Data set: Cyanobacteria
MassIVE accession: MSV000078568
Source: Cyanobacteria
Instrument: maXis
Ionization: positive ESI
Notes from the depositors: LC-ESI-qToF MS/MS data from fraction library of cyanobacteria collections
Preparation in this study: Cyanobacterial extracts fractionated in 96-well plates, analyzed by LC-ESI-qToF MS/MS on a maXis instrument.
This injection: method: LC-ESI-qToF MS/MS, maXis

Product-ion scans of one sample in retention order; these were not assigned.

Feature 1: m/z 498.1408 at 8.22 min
137.020: 9
147.013: 8
164.118: 8
167.060: 100
167.094: 8
171.118: 10
182.074: 10
183.107: 9
191.113: 9
193.000: 9
196.069: 9
196.120: 8
198.077: 17
223.136: 11
249.194: 9
267.142: 26
268.137: 11
269.147: 9
294.290: 8
327.054: 8
361.278: 9
389.108: 14
402.055: 8
419.290: 10
425.086: 15
427.086: 19
432.175: 17
435.003: 15
435.237: 10
449.325: 9
464.205: 9
468.141: 23
470.143: 21
494.321: 8
495.578: 23
496.579: 10

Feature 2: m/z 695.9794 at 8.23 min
160.996: 20
209.001: 28
217.010: 33
218.010: 19
321.248: 28
339.252: 22
345.251: 57
381.054: 19
396.032: 33
397.032: 72
398.027: 39
399.026: 29
414.021: 26
415.018: 48
416.018: 39
417.018: 31
418.022: 22
432.010: 24
432.506: 29
433.010: 72
433.512: 37
434.005: 57
434.506: 53
435.007: 75
435.503: 20
435.999: 47
640.019: 51
640.516: 24
641.015: 66
641.513: 19
642.016: 100
642.513: 36
643.022: 40
643.517: 21
658.017: 23
692.427: 30

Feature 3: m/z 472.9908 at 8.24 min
391.280: 1
422.975: 1
433.997: 1
435.010: 90
436.013: 22
437.008: 100
438.011: 17
439.003: 54
440.008: 7
441.001: 4
452.986: 1
470.987: 6
471.263: 3

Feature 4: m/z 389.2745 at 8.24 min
105.067: 7
119.090: 7
124.115: 8
145.103: 7
153.071: 13
161.134: 7
173.094: 7
180.079: 8
191.113: 7
199.112: 7
210.146: 8
221.118: 9
225.170: 8
249.148: 8
251.050: 47
251.160: 10
252.053: 8
260.176: 32
261.182: 9
261.223: 7
263.164: 68
264.167: 17
283.213: 7
301.177: 33
302.178: 8
302.226: 7
312.279: 7
318.016: 7
332.274: 7
356.074: 7
372.256: 13
373.273: 9
378.104: 8
387.200: 9
387.256: 21
389.269: 100

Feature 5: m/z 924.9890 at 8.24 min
109.109: 5
165.131: 7
171.126: 6
321.147: 5
336.952: 6
407.160: 5
416.009: 7
425.026: 6
427.282: 6
435.009: 30
436.013: 12
436.917: 6
437.004: 35
438.010: 14
439.005: 26
439.996: 7
461.105: 6
470.987: 27
471.988: 9
472.984: 100
473.078: 6
473.987: 22
474.063: 5
474.982: 62
475.984: 13
476.980: 29
477.978: 12
478.911: 7
478.978: 8
567.016: 5
571.303: 6
641.493: 6
679.023: 8
825.348: 6
922.019: 23
923.017: 7

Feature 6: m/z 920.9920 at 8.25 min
98.078: 10
102.012: 9
177.095: 8
203.062: 9
203.119: 9
253.123: 8
302.142: 9
305.917: 9
316.304: 11
322.250: 9
323.251: 10
323.971: 9
339.153: 11
350.046: 9
377.153: 9
387.199: 8
393.257: 9
403.146: 9
407.393: 8
415.025: 8
432.995: 8
435.010: 35
436.018: 12
437.006: 72
438.012: 13
439.002: 31
445.058: 9
470.986: 72
472.983: 100
474.979: 56
475.975: 13
476.978: 14
571.455: 9
645.008: 11
653.406: 8
693.276: 10

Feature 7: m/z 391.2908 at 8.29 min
107.085: 1
153.069: 2
175.012: 1
193.116: 1
220.144: 1
221.152: 2
222.156: 1
223.127: 3
251.048: 43
252.049: 6
260.175: 2
261.179: 3
262.192: 12
263.163: 5
263.192: 2
264.163: 2
264.197: 1
265.176: 1
289.169: 2
291.197: 2
301.176: 2
301.212: 1
302.184: 2
302.223: 12
303.195: 9
303.223: 3
331.228: 2
331.263: 1
343.224: 16
344.228: 3
345.238: 3
348.259: 1
348.286: 1
371.256: 5
372.259: 2
389.268: 100

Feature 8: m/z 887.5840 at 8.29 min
95.052: 15
111.084: 14
196.102: 16
204.140: 18
223.128: 15
235.093: 15
249.116: 15
259.170: 15
276.165: 15
277.188: 18
367.184: 16
394.211: 19
424.273: 17
452.303: 16
494.571: 19
502.989: 16
531.239: 99
532.249: 24
549.250: 19
550.258: 37
559.235: 47
560.246: 31
563.265: 15
575.714: 16
580.230: 19
591.260: 100
592.260: 24
593.253: 21
608.271: 38
609.265: 71
610.276: 33
835.415: 16
870.544: 16
883.427: 19
884.465: 15
885.588: 16

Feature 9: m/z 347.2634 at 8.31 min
97.089: 11
105.074: 12
107.054: 14
107.088: 21
109.115: 12
129.072: 21
131.083: 11
137.097: 12
145.102: 16
147.116: 12
149.096: 12
149.128: 11
154.084: 12
170.103: 11
177.176: 11
178.168: 11
185.134: 13
187.150: 11
189.131: 19
207.178: 12
211.157: 13
215.138: 15
221.153: 17
224.158: 11
232.021: 13
247.204: 19
267.208: 14
275.207: 11
275.244: 16
277.218: 19
303.232: 100
304.238: 24
320.668: 14
326.676: 13
331.264: 34
345.243: 51

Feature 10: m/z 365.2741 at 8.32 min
110.035: 14
147.085: 15
149.095: 65
149.131: 14
163.116: 14
165.088: 37
167.113: 14
172.991: 14
175.150: 16
179.147: 16
188.095: 14
193.122: 21
207.131: 20
207.177: 14
222.161: 100
223.166: 29
224.176: 13
237.144: 43
239.162: 16
245.154: 46
249.146: 22
257.207: 17
257.229: 14
263.163: 57
264.167: 26
277.176: 20
291.196: 15
303.229: 23
305.244: 18
306.086: 14
321.241: 15
331.264: 16
347.257: 31
348.259: 29
349.279: 24
363.244: 28

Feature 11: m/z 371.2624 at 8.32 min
107.082: 82
118.036: 85
123.115: 74
133.110: 75
135.115: 70
137.063: 66
143.084: 72
166.086: 90
172.129: 87
183.117: 69
189.087: 79
194.029: 75
197.031: 66
197.132: 66
203.144: 67
225.163: 67
226.027: 79
235.114: 87
235.154: 69
239.126: 70
249.193: 82
255.130: 67
283.175: 67
286.221: 69
288.062: 82
291.029: 84
299.248: 77
300.710: 67
307.205: 67
312.675: 67
321.135: 69
328.228: 79
329.177: 67
344.252: 67
345.146: 72
369.245: 100

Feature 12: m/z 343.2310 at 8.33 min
93.067: 14
95.086: 17
100.087: 10
109.099: 10
110.104: 10
119.074: 10
121.104: 20
124.127: 10
135.124: 10
141.070: 9
145.105: 11
147.118: 29
147.140: 13
158.109: 10
163.144: 10
165.128: 11
173.128: 22
183.140: 19
201.148: 16
215.150: 10
229.180: 40
239.141: 10
265.142: 17
273.217: 10
279.233: 100
280.247: 14
281.242: 10
285.225: 12
287.775: 10
307.257: 10
319.194: 10
325.277: 40
326.285: 10
332.707: 11
341.216: 16
341.315: 11

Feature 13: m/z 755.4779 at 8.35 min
110.037: 4
123.039: 5
127.023: 4
191.102: 6
222.157: 9
230.138: 4
234.111: 4
251.058: 5
257.114: 6
263.161: 51
264.169: 5
273.029: 12
273.149: 6
275.192: 5
285.145: 5
305.175: 5
332.159: 6
347.257: 40
348.262: 7
349.271: 15
361.232: 12
362.237: 6
363.234: 8
365.268: 100
366.271: 24
367.265: 5
369.238: 5
372.224: 4
413.187: 27
413.271: 10
414.262: 5
429.176: 7
429.266: 18
447.280: 5
626.379: 5
753.489: 20

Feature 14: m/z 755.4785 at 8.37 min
149.096: 3
150.105: 3
159.079: 5
222.158: 5
257.149: 5
263.164: 36
264.168: 12
273.028: 11
274.034: 8
275.161: 4
285.146: 4
285.185: 4
319.183: 3
347.257: 27
348.261: 13
349.268: 9
350.284: 4
361.237: 14
362.243: 6
365.266: 100
366.272: 25
367.270: 5
369.238: 4
413.140: 4
413.184: 19
413.267: 9
414.183: 6
414.262: 4
427.184: 6
429.178: 4
429.257: 6
710.384: 5
711.372: 6
752.425: 3
753.485: 13
755.485: 4

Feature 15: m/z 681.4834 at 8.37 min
97.034: 10
147.121: 9
150.066: 10
157.097: 10
162.060: 9
189.125: 10
213.126: 11
217.132: 9
236.122: 9
242.108: 10
245.151: 16
257.178: 9
261.148: 11
263.163: 9
273.186: 11
289.172: 10
313.163: 18
345.243: 15
347.255: 100
359.215: 10
361.238: 17
362.186: 9
362.254: 9
371.694: 10
389.291: 9
397.269: 10
417.211: 9
417.292: 10
457.652: 9
519.390: 9
549.392: 9
646.279: 9
649.443: 13
653.311: 9
679.386: 19
679.439: 17

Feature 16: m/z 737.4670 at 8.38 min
165.083: 3
223.126: 4
235.129: 3
238.809: 2
273.029: 2
275.165: 3
285.138: 3
303.153: 5
303.193: 4
309.172: 4
333.203: 3
343.228: 3
345.243: 11
346.240: 3
347.255: 100
348.259: 18
349.273: 17
350.274: 9
351.280: 3
361.241: 4
362.247: 3
365.188: 3
389.295: 2
395.253: 3
396.259: 3
397.277: 5
398.272: 3
406.123: 3
413.185: 6
504.334: 2
561.388: 3
733.389: 3
734.490: 3
735.401: 4
735.465: 2
735.508: 6

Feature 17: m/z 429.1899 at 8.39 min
263.163: 1
347.257: 100
348.261: 31
349.265: 4
361.235: 2
427.184: 7
427.246: 15

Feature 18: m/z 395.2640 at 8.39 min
95.087: 23
107.084: 24
120.078: 35
132.993: 23
142.045: 22
147.118: 22
151.074: 24
159.122: 29
160.112: 26
163.111: 22
177.022: 22
195.038: 45
199.151: 22
210.123: 23
211.065: 26
226.985: 22
227.105: 24
231.160: 24
235.127: 49
237.107: 29
239.088: 24
251.050: 46
252.051: 66
253.049: 68
257.098: 22
263.023: 23
279.231: 22
291.215: 24
292.684: 22
293.311: 22
311.191: 25
317.720: 23
343.038: 25
353.212: 22
392.284: 26
393.235: 100

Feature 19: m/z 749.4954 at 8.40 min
120.022: 3
149.131: 4
223.128: 5
251.052: 3
252.046: 3
259.133: 3
261.111: 4
273.047: 3
275.162: 6
303.159: 7
305.167: 7
321.169: 4
345.245: 6
347.256: 9
359.222: 4
361.235: 100
362.240: 29
363.190: 4
363.246: 3
365.207: 3
365.265: 7
366.262: 4
391.202: 5
409.183: 4
411.183: 4
413.187: 4
427.251: 10
429.253: 3
709.378: 6
710.387: 4
711.385: 6
712.377: 5
745.464: 4
746.456: 3
747.467: 4
749.494: 3

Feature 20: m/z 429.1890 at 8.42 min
109.099: 2
126.095: 2
141.187: 3
163.006: 3
177.125: 2
199.140: 2
230.075: 2
231.175: 2
232.120: 3
234.229: 2
239.095: 2
257.113: 3
277.197: 2
285.102: 3
287.129: 2
299.161: 2
305.135: 2
308.143: 3
315.122: 4
324.330: 2
329.239: 2
347.255: 100
348.183: 2
348.258: 24
349.263: 4
351.183: 3
353.099: 2
355.073: 2
361.236: 7
362.231: 4
365.269: 4
374.056: 2
387.256: 3
426.234: 4
427.179: 10
427.245: 13

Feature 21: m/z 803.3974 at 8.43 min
109.106: 7
163.120: 6
216.093: 6
220.096: 7
220.135: 6
235.287: 6
239.097: 6
245.116: 8
272.180: 7
273.029: 27
274.028: 7
277.112: 7
303.115: 7
345.240: 8
346.240: 11
347.253: 8
348.254: 9
361.249: 13
362.242: 11
367.260: 6
380.142: 8
393.187: 8
399.248: 6
406.133: 7
413.184: 100
413.262: 28
414.185: 47
415.189: 12
417.254: 6
442.208: 7
469.201: 7
478.224: 7
484.214: 7
598.876: 6
659.407: 7
667.409: 8

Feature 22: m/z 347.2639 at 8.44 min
105.073: 3
123.112: 3
125.060: 3
129.072: 3
131.089: 3
135.110: 3
136.081: 3
143.071: 3
147.081: 3
151.080: 4
153.087: 3
156.111: 3
157.097: 3
167.084: 3
177.091: 3
177.160: 3
185.109: 3
187.149: 4
220.764: 3
231.218: 4
241.158: 3
243.168: 3
249.144: 4
259.103: 3
272.174: 4
273.272: 3
284.183: 4
291.194: 3
301.148: 3
304.236: 3
305.244: 4
327.259: 3
344.887: 3
345.116: 3
345.240: 100
345.323: 3

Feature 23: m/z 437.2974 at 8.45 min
119.017: 51
129.074: 45
159.122: 51
174.978: 65
221.054: 50
229.113: 55
233.116: 53
236.137: 49
241.161: 46
251.044: 100
255.079: 47
259.132: 51
264.115: 56
305.122: 49
307.264: 47
311.127: 46
361.234: 97
362.235: 83
369.235: 82
375.332: 49
378.268: 50
381.204: 60
389.231: 54
395.234: 48
397.017: 58
397.128: 64
399.105: 48
399.128: 81
400.200: 72
402.077: 48
402.141: 49
403.075: 80
405.060: 58
418.140: 53
429.693: 49
435.311: 51

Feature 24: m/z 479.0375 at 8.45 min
123.088: 6
131.085: 6
133.103: 7
139.112: 6
153.048: 7
161.131: 11
175.152: 6
187.061: 6
188.056: 7
189.169: 6
197.027: 7
198.186: 7
231.178: 6
253.090: 7
283.338: 7
316.253: 6
374.219: 7
380.272: 6
405.078: 14
406.081: 8
407.072: 13
408.061: 8
411.333: 7
413.177: 11
417.255: 7
420.179: 8
441.055: 100
442.054: 35
443.051: 94
444.055: 20
445.051: 49
446.048: 10
447.046: 7
463.356: 6
476.118: 9
477.028: 41

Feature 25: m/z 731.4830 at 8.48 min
121.104: 9
137.097: 9
208.114: 9
232.142: 10
233.116: 11
251.045: 10
256.199: 9
275.162: 10
303.157: 33
305.176: 26
310.170: 12
335.180: 9
339.173: 15
339.253: 19
343.224: 11
345.240: 26
347.183: 13
360.226: 14
361.236: 100
362.240: 27
363.246: 13
365.191: 20
365.271: 15
379.242: 11
387.247: 12
389.268: 10
391.278: 26
392.289: 15
393.228: 15
395.246: 21
401.217: 10
413.197: 12
617.445: 10
727.448: 13
728.431: 10
729.447: 20

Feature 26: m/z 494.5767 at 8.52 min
108.081: 77
125.061: 79
132.958: 68
143.002: 73
143.911: 98
157.105: 68
158.959: 68
159.087: 85
171.117: 68
191.002: 71
213.041: 73
215.144: 85
229.161: 69
231.133: 89
242.281: 74
249.147: 98
264.002: 71
275.157: 74
278.070: 85
280.117: 73
307.110: 79
315.683: 77
317.064: 69
317.167: 79
321.238: 71
322.155: 76
326.176: 84
326.219: 76
353.220: 69
361.235: 100
369.150: 71
409.277: 81
411.175: 71
484.215: 69
491.309: 76
492.289: 81

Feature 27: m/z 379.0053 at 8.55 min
53.000: 26
96.123: 19
106.073: 18
120.081: 19
149.131: 24
153.129: 17
156.133: 23
169.097: 16
173.098: 17
181.090: 21
182.096: 100
183.097: 34
191.142: 17
195.030: 22
195.116: 18
197.120: 17
201.131: 17
222.106: 21
225.165: 22
232.145: 17
243.099: 19
247.075: 19
247.175: 19
257.072: 23
258.123: 22
274.151: 24
275.160: 35
278.136: 16
302.158: 20
315.054: 18
334.280: 20
338.211: 16
341.013: 22
362.196: 18
376.284: 26
377.315: 23

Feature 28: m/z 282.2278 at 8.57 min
81.951: 10
95.083: 9
98.874: 10
103.077: 10
109.101: 9
113.064: 13
120.068: 12
133.087: 11
133.928: 12
134.096: 100
135.098: 18
136.107: 12
145.061: 13
149.023: 19
153.124: 10
160.125: 12
177.998: 10
189.026: 11
207.064: 10
210.127: 38
211.137: 23
212.134: 10
213.015: 10
216.125: 10
217.955: 13
220.144: 12
225.150: 10
226.059: 9
247.244: 10
248.234: 9
263.234: 15
263.271: 12
275.091: 8

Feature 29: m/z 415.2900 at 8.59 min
119.082: 5
127.863: 4
133.064: 4
135.083: 4
137.056: 5
189.185: 4
201.164: 4
206.124: 4
209.113: 5
232.138: 5
245.150: 10
246.154: 10
273.030: 46
274.034: 4
286.191: 37
287.193: 5
289.175: 4
303.191: 4
304.191: 6
315.192: 5
327.194: 32
328.197: 8
335.258: 5
347.259: 18
348.259: 5
353.239: 4
359.991: 4
376.994: 7
378.994: 4
383.012: 5
397.268: 12
398.283: 7
406.430: 4
413.185: 100
413.262: 10
413.328: 7

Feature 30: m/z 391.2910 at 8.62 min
134.999: 8
143.085: 7
149.038: 6
150.070: 6
153.068: 7
154.061: 6
175.013: 6
178.098: 10
189.094: 7
215.027: 6
217.157: 14
219.098: 29
220.104: 7
221.101: 7
232.126: 7
233.015: 6
234.040: 7
236.984: 7
240.135: 12
245.148: 7
247.103: 6
250.113: 7
251.046: 100
252.046: 10
252.105: 9
255.094: 6
266.165: 7
273.146: 6
285.089: 6
287.139: 6
308.118: 7
315.148: 6
318.194: 6
351.281: 6
372.271: 7
373.190: 7
